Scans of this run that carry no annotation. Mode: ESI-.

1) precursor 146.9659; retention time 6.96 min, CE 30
mz_array = np.array([119.050, 102.948, 88.037, 87.925, 61.988])
intensity_array = np.array([43, 104, 27, 45, 999])

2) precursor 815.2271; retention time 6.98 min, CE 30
mz_array = np.array([815.227, 609.145, 591.132, 429.080, 285.039, 284.032, 283.024, 256.037, 255.030, 227.035, 205.051, 191.035, 190.027, 151.004])
intensity_array = np.array([544, 91, 40, 30, 230, 999, 41, 49, 269, 90, 67, 35, 44, 42])

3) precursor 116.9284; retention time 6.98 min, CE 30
mz_array = np.array([94.314, 91.384, 76.820, 53.733])
intensity_array = np.array([924, 999, 744, 852])

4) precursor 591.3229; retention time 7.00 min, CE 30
mz_array = np.array([215.323, 210.982, 172.946, 159.654, 130.167, 101.386, 92.523, 83.839, 70.609, 69.491, 66.143, 63.658, 51.321])
intensity_array = np.array([965, 877, 995, 978, 837, 920, 913, 903, 999, 759, 914, 954, 921])

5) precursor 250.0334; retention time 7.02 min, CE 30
mz_array = np.array([250.033, 165.055, 147.045, 72.029, 61.988])
intensity_array = np.array([105, 358, 128, 21, 999])

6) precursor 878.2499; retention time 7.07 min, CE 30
mz_array = np.array([816.227, 815.227, 609.146, 591.126, 429.081, 285.038, 284.032, 256.038, 255.029, 255.007, 227.035, 191.034, 190.028, 61.988])
intensity_array = np.array([198, 575, 114, 66, 60, 308, 999, 69, 220, 57, 81, 52, 63, 697])

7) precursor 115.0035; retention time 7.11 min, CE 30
mz_array = np.array([99.718, 97.441, 78.326, 77.961, 72.844])
intensity_array = np.array([730, 999, 842, 634, 779])

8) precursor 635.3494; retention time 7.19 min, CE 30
mz_array = np.array([363.920, 310.048, 301.879, 170.803, 152.877, 61.988, 55.906])
intensity_array = np.array([408, 451, 423, 427, 462, 999, 390])

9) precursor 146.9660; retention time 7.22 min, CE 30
mz_array = np.array([123.946, 102.949, 87.925, 61.988, 58.959])
intensity_array = np.array([54, 132, 69, 999, 20])

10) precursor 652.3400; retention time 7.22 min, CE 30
mz_array = np.array([462.146, 424.434, 169.902, 61.988])
intensity_array = np.array([12, 10, 10, 999])

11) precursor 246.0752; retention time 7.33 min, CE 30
mz_array = np.array([246.075, 177.947, 96.960, 75.007, 74.025, 68.909])
intensity_array = np.array([999, 18, 922, 31, 35, 55])

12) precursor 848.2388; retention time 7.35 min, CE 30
mz_array = np.array([786.219, 785.215, 609.149, 591.133, 285.039, 284.033, 283.027, 256.036, 255.030, 227.035, 175.040, 161.023, 160.017, 61.988])
intensity_array = np.array([333, 999, 162, 80, 284, 987, 47, 54, 186, 58, 42, 62, 38, 891])

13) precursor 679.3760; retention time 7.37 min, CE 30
mz_array = np.array([379.719, 208.219, 194.931, 103.118, 80.956, 61.988])
intensity_array = np.array([265, 239, 319, 256, 280, 999])

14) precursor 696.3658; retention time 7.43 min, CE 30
mz_array = np.array([61.988])
intensity_array = np.array([999])

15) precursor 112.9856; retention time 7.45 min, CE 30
mz_array = np.array([97.440, 93.251, 80.472, 74.655, 71.922, 67.984, 67.663])
intensity_array = np.array([999, 839, 829, 960, 867, 863, 876])

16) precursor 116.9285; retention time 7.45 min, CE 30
mz_array = np.array([87.404, 82.597, 70.610, 69.418, 56.035, 54.757])
intensity_array = np.array([999, 795, 951, 779, 762, 958])

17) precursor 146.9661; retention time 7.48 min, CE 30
mz_array = np.array([123.947, 105.885, 103.084, 102.949, 90.934, 87.925, 61.988])
intensity_array = np.array([42, 22, 25, 132, 32, 75, 999])

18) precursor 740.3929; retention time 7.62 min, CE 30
mz_array = np.array([61.988])
intensity_array = np.array([999])

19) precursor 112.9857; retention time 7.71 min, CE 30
mz_array = np.array([97.442, 86.656, 84.200, 75.479, 69.333, 68.571, 63.187, 59.189, 56.977, 55.333])
intensity_array = np.array([474, 237, 228, 241, 230, 999, 210, 194, 229, 222])

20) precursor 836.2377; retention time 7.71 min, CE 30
mz_array = np.array([800.735, 774.222, 773.214, 286.046, 285.039, 284.032, 283.023, 256.036, 255.030, 181.050, 178.998, 85.914, 66.049, 61.988])
intensity_array = np.array([53, 269, 765, 48, 451, 999, 47, 90, 217, 47, 47, 36, 38, 47])

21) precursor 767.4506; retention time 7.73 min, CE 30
mz_array = np.array([453.664, 308.012, 239.885, 199.819, 61.988])
intensity_array = np.array([212, 224, 212, 183, 999])

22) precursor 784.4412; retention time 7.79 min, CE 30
mz_array = np.array([61.988])
intensity_array = np.array([999])

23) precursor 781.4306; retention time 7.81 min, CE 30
mz_array = np.array([772.414, 678.421, 153.004, 91.989])
intensity_array = np.array([999, 990, 961, 760])

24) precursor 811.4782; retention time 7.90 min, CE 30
mz_array = np.array([624.972, 513.268, 162.888, 61.988])
intensity_array = np.array([416, 353, 356, 999])

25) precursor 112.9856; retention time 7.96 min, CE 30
mz_array = np.array([109.640, 71.800, 58.014, 53.218])
intensity_array = np.array([992, 891, 994, 999])

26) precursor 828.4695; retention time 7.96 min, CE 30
mz_array = np.array([61.988])
intensity_array = np.array([999])

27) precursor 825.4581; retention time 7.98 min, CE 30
mz_array = np.array([814.963, 772.300, 473.006, 87.901])
intensity_array = np.array([984, 999, 899, 759])

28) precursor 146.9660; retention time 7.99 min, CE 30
mz_array = np.array([123.947, 102.949, 90.933, 87.925, 61.988, 58.959, 52.971])
intensity_array = np.array([18, 141, 19, 51, 999, 24, 15])

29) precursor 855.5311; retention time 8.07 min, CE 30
mz_array = np.array([839.788, 487.929, 405.507, 223.630, 76.401, 68.149, 61.988, 60.110])
intensity_array = np.array([351, 271, 244, 259, 198, 226, 999, 202])

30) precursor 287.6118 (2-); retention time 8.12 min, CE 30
mz_array = np.array([479.266, 478.263, 287.612, 265.057, 220.098, 208.194, 106.980, 97.443, 97.438, 96.960, 79.957, 68.175, 56.832])
intensity_array = np.array([48, 222, 999, 15, 14, 14, 15, 14, 29, 406, 19, 73, 13])

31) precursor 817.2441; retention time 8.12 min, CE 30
mz_array = np.array([817.243, 609.147, 591.133, 429.084, 285.039, 284.065, 284.033, 284.000, 283.026, 256.037, 255.030, 227.035, 178.999, 151.004])
intensity_array = np.array([492, 43, 35, 29, 281, 30, 999, 23, 44, 61, 264, 65, 22, 35])

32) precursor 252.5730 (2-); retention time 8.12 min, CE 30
mz_array = np.array([425.187, 263.115, 262.112, 252.573, 243.034, 215.104, 199.070, 163.076, 137.060, 121.029, 103.920, 80.965, 79.957, 61.988])
intensity_array = np.array([120, 78, 720, 961, 28, 27, 27, 31, 35, 38, 33, 36, 999, 41])

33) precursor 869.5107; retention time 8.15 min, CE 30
mz_array = np.array([869.521, 829.545, 807.586, 772.217, 475.405, 323.345])
intensity_array = np.array([691, 779, 693, 999, 634, 633])

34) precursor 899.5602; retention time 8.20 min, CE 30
mz_array = np.array([772.285, 534.052, 519.004, 193.089])
intensity_array = np.array([999, 941, 919, 789])

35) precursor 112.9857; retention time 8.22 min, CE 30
mz_array = np.array([97.438, 62.085, 51.476])
intensity_array = np.array([999, 958, 798])

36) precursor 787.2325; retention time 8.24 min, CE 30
mz_array = np.array([787.232, 772.368, 609.149, 591.140, 429.086, 285.040, 284.033, 284.006, 283.026, 256.036, 255.030, 227.035, 178.999, 151.004])
intensity_array = np.array([418, 16, 38, 35, 25, 260, 999, 14, 42, 41, 267, 75, 17, 31])

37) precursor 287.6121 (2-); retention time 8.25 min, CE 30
mz_array = np.array([481.277, 480.276, 479.266, 289.620, 289.121, 221.101, 220.098, 214.983, 164.072, 106.981, 98.956, 97.438, 96.960, 79.957])
intensity_array = np.array([70, 256, 269, 159, 945, 57, 335, 45, 110, 53, 96, 48, 999, 91])

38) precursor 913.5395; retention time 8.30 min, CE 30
mz_array = np.array([726.239, 400.222, 233.773, 116.020, 87.966])
intensity_array = np.array([999, 939, 778, 758, 900])

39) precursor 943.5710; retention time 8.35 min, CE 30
mz_array = np.array([917.239, 827.738, 772.833, 420.979])
intensity_array = np.array([776, 853, 999, 667])

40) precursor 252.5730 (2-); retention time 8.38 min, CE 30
mz_array = np.array([425.189, 332.909, 323.685, 263.116, 262.111, 252.572, 176.764, 103.920, 97.441, 96.960, 80.965, 79.957, 68.860, 61.988])
intensity_array = np.array([107, 34, 35, 82, 716, 922, 34, 62, 50, 71, 50, 999, 61, 41])

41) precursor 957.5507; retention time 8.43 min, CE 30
mz_array = np.array([772.210, 756.837, 277.817, 223.078, 161.179, 96.934])
intensity_array = np.array([999, 780, 742, 873, 831, 641])

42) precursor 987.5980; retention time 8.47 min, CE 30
mz_array = np.array([804.743, 330.764, 314.031, 304.761, 287.855])
intensity_array = np.array([999, 943, 882, 968, 938])

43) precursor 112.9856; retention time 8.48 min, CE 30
mz_array = np.array([104.149, 81.264, 75.089, 65.226, 59.625])
intensity_array = np.array([993, 918, 868, 999, 967])

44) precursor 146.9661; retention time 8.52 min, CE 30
mz_array = np.array([123.946, 102.948, 87.925, 61.988])
intensity_array = np.array([28, 139, 53, 999])

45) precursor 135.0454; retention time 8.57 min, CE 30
mz_array = np.array([102.036, 97.437, 95.692, 86.397, 86.290, 77.589, 74.518, 58.275, 57.935, 52.970])
intensity_array = np.array([999, 908, 811, 958, 838, 810, 880, 934, 925, 848])

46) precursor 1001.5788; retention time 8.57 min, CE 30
mz_array = np.array([952.165, 897.227, 673.569, 550.941, 507.872, 474.845, 322.703, 248.219, 124.881, 119.994, 90.006])
intensity_array = np.array([999, 911, 905, 810, 736, 831, 898, 777, 764, 711, 748])

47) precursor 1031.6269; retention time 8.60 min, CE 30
mz_array = np.array([955.650, 725.642, 276.035, 223.236])
intensity_array = np.array([744, 684, 568, 999])

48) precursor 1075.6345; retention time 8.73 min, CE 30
mz_array = np.array([999.927, 872.267, 691.675, 456.957, 162.868, 111.939])
intensity_array = np.array([999, 943, 959, 799, 711, 696])

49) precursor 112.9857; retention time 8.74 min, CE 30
mz_array = np.array([91.726, 80.786, 53.502])
intensity_array = np.array([982, 904, 999])

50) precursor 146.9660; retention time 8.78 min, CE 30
mz_array = np.array([102.949, 87.925, 81.063, 62.035, 61.988, 58.959, 53.907])
intensity_array = np.array([137, 56, 18, 16, 999, 21, 17])

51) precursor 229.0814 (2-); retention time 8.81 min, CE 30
mz_array = np.array([423.525, 383.153, 303.112, 269.532, 229.081, 167.308, 99.932, 97.440, 96.960, 82.860, 75.009, 72.993, 69.063, 69.059])
intensity_array = np.array([25, 220, 25, 28, 999, 25, 25, 47, 131, 27, 65, 70, 51, 53])

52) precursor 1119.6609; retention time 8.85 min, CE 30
mz_array = np.array([927.438, 927.246, 772.647, 718.596, 579.416, 563.073, 550.828, 376.777])
intensity_array = np.array([743, 999, 934, 849, 819, 812, 701, 657])

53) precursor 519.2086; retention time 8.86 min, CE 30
mz_array = np.array([477.259, 455.254, 411.048, 223.858, 154.092, 128.154, 118.894, 97.905, 67.882])
intensity_array = np.array([261, 241, 248, 259, 249, 243, 252, 243, 999])

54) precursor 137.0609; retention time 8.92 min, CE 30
mz_array = np.array([137.061, 116.737, 97.439, 91.302, 68.939, 55.622])
intensity_array = np.array([999, 209, 471, 240, 705, 217])

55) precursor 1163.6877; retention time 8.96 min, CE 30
mz_array = np.array([762.582, 411.341, 220.238, 182.115, 110.939])
intensity_array = np.array([999, 781, 758, 701, 887])

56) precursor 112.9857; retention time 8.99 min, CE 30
mz_array = np.array([109.578, 97.443, 97.437, 68.105, 68.101, 58.789, 56.930])
intensity_array = np.array([238, 595, 497, 696, 999, 293, 355])

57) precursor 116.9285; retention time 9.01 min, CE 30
mz_array = np.array([107.176, 95.278, 53.282])
intensity_array = np.array([999, 924, 986])

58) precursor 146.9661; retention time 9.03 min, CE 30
mz_array = np.array([123.946, 111.876, 102.949, 87.925, 67.889, 67.885, 61.988, 58.959])
intensity_array = np.array([42, 17, 117, 45, 49, 73, 999, 22])

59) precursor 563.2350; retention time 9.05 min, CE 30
mz_array = np.array([145.603, 140.805, 97.438, 67.822, 67.818, 50.515])
intensity_array = np.array([167, 159, 704, 437, 999, 136])

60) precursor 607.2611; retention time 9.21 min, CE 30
mz_array = np.array([466.239, 271.222, 145.988, 141.779, 106.681, 97.439, 70.615, 64.497, 55.689, 54.443, 50.650])
intensity_array = np.array([994, 881, 945, 979, 999, 955, 879, 807, 883, 922, 799])

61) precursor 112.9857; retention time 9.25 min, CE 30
mz_array = np.array([97.439, 68.668, 66.352, 57.391])
intensity_array = np.array([485, 999, 241, 264])

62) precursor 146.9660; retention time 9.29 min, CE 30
mz_array = np.array([123.946, 116.895, 102.949, 87.925, 61.988])
intensity_array = np.array([23, 17, 121, 48, 999])

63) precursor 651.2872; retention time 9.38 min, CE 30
mz_array = np.array([424.599, 410.605, 262.092, 212.717, 212.696, 207.344, 198.136, 164.406, 119.623, 97.445, 97.438, 61.988])
intensity_array = np.array([216, 243, 220, 207, 208, 208, 216, 193, 195, 211, 999, 306])

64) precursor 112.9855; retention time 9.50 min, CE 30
mz_array = np.array([98.326, 97.439, 88.373, 75.176, 50.466])
intensity_array = np.array([842, 999, 945, 852, 883])

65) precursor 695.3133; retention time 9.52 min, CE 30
mz_array = np.array([611.286, 562.715, 398.131, 363.135, 319.144, 275.871, 61.988])
intensity_array = np.array([687, 227, 234, 999, 347, 225, 297])

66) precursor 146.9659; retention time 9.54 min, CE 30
mz_array = np.array([124.138, 119.039, 102.949, 87.925, 61.988, 53.012])
intensity_array = np.array([17, 17, 132, 64, 999, 16])

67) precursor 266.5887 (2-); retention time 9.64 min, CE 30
mz_array = np.array([453.216, 400.580, 398.038, 291.146, 290.143, 266.587, 243.033, 178.146, 80.965, 79.957, 72.372, 51.925, 51.651, 50.645])
intensity_array = np.array([46, 23, 24, 72, 622, 999, 25, 25, 30, 747, 23, 24, 22, 22])

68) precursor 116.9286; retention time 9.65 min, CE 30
mz_array = np.array([70.879, 68.114, 59.721, 57.899, 56.610, 55.798])
intensity_array = np.array([571, 999, 607, 508, 519, 593])

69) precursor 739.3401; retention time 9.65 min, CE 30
mz_array = np.array([470.876, 210.137, 157.022, 85.734, 70.346, 62.599, 53.749])
intensity_array = np.array([932, 900, 999, 922, 939, 891, 838])

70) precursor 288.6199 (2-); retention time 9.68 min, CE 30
mz_array = np.array([576.495, 481.280, 480.279, 288.619, 200.692, 177.886, 164.071, 124.077, 120.082, 97.441, 96.960, 69.068, 69.065, 53.649])
intensity_array = np.array([11, 20, 85, 999, 12, 11, 47, 26, 133, 18, 171, 13, 25, 11])

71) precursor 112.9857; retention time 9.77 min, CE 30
mz_array = np.array([108.865, 103.977, 101.087, 93.869, 90.872, 84.874, 72.029, 52.934, 52.911, 52.908, 50.897, 50.073])
intensity_array = np.array([964, 826, 924, 767, 712, 907, 999, 635, 699, 673, 674, 695])

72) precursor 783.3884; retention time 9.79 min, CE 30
mz_array = np.array([585.517, 575.095, 111.741, 97.441, 93.579, 68.619, 62.659])
intensity_array = np.array([295, 297, 315, 727, 243, 999, 227])

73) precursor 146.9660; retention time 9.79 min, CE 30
mz_array = np.array([133.915, 123.947, 102.949, 87.925, 61.988])
intensity_array = np.array([16, 29, 160, 36, 999])

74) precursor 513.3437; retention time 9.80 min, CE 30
mz_array = np.array([513.347, 423.275, 366.887, 323.068, 306.682, 213.040, 91.971])
intensity_array = np.array([999, 198, 122, 126, 147, 124, 102])

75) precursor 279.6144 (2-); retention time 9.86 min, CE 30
mz_array = np.array([536.100, 510.817, 463.272, 462.268, 279.614, 166.248, 164.074, 161.285, 155.917, 106.981, 96.960, 76.659, 56.625])
intensity_array = np.array([15, 15, 37, 172, 999, 11, 12, 11, 11, 11, 315, 11, 11])

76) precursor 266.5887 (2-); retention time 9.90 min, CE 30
mz_array = np.array([453.218, 406.613, 291.146, 290.143, 266.588, 244.035, 239.041, 223.134, 222.610, 163.076, 97.444, 97.437, 79.957, 59.014])
intensity_array = np.array([49, 23, 54, 498, 999, 25, 21, 48, 27, 37, 47, 108, 623, 55])

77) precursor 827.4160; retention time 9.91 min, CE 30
mz_array = np.array([642.385, 467.403, 266.906, 215.943, 195.833, 70.904])
intensity_array = np.array([974, 999, 875, 976, 944, 887])

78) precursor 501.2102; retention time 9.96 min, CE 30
mz_array = np.array([501.209, 414.178, 327.146, 293.159, 271.121, 187.116, 143.090, 139.022, 120.012, 109.012, 99.999, 86.025, 67.915, 67.911])
intensity_array = np.array([691, 75, 500, 42, 37, 202, 999, 425, 431, 41, 106, 177, 114, 73])

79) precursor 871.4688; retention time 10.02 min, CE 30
mz_array = np.array([553.785, 430.913, 412.466, 263.814, 255.168, 209.845, 207.930])
intensity_array = np.array([957, 999, 962, 893, 982, 782, 855])

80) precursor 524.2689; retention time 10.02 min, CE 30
mz_array = np.array([524.269, 462.270, 433.063, 178.101, 169.860, 154.970, 96.960, 79.957])
intensity_array = np.array([999, 18, 12, 9, 10, 9, 16, 16])

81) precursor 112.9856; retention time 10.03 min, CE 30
mz_array = np.array([86.926, 60.719])
intensity_array = np.array([999, 833])

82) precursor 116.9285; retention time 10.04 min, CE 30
mz_array = np.array([109.299, 97.439, 90.932, 84.595, 79.794, 67.865, 67.861, 63.292])
intensity_array = np.array([250, 983, 219, 249, 178, 830, 999, 183])

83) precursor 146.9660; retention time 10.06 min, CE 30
mz_array = np.array([105.935, 102.949, 90.934, 87.925, 70.986, 61.988, 58.959])
intensity_array = np.array([17, 162, 32, 61, 18, 999, 36])

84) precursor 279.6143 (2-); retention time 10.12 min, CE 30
mz_array = np.array([518.961, 463.272, 462.269, 279.614, 235.129, 226.742, 208.539, 97.444, 97.437, 96.960, 54.673])
intensity_array = np.array([14, 40, 145, 999, 15, 12, 11, 38, 62, 300, 10])

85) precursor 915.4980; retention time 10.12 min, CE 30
mz_array = np.array([848.853, 354.252, 247.058, 215.923, 134.089, 112.086, 80.056])
intensity_array = np.array([997, 873, 999, 841, 887, 955, 800])

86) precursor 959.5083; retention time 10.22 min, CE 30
mz_array = np.array([485.677, 138.901, 135.584, 118.240, 97.441, 88.441, 83.274, 78.631, 76.201, 68.275, 68.212])
intensity_array = np.array([282, 234, 366, 297, 834, 268, 249, 258, 278, 251, 999])

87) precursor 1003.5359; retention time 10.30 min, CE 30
mz_array = np.array([862.214, 772.405, 567.187, 291.953, 100.915, 76.019, 73.896, 73.049])
intensity_array = np.array([600, 999, 612, 595, 538, 471, 568, 511])

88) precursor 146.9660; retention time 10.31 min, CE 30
mz_array = np.array([125.020, 123.946, 102.949, 90.933, 87.925, 68.074, 68.070, 61.988, 58.959])
intensity_array = np.array([17, 20, 159, 25, 39, 39, 72, 999, 18])

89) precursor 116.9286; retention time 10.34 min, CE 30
mz_array = np.array([105.067, 94.455, 74.648, 54.484])
intensity_array = np.array([874, 999, 843, 828])

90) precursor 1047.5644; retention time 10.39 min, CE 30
mz_array = np.array([243.271, 155.505, 97.447, 97.437])
intensity_array = np.array([308, 356, 347, 999])

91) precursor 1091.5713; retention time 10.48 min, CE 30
mz_array = np.array([1091.584, 1001.565, 651.357, 551.501, 305.013])
intensity_array = np.array([999, 851, 777, 736, 722])

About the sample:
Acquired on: Thermo Scientific Q Exactive Plus
Repository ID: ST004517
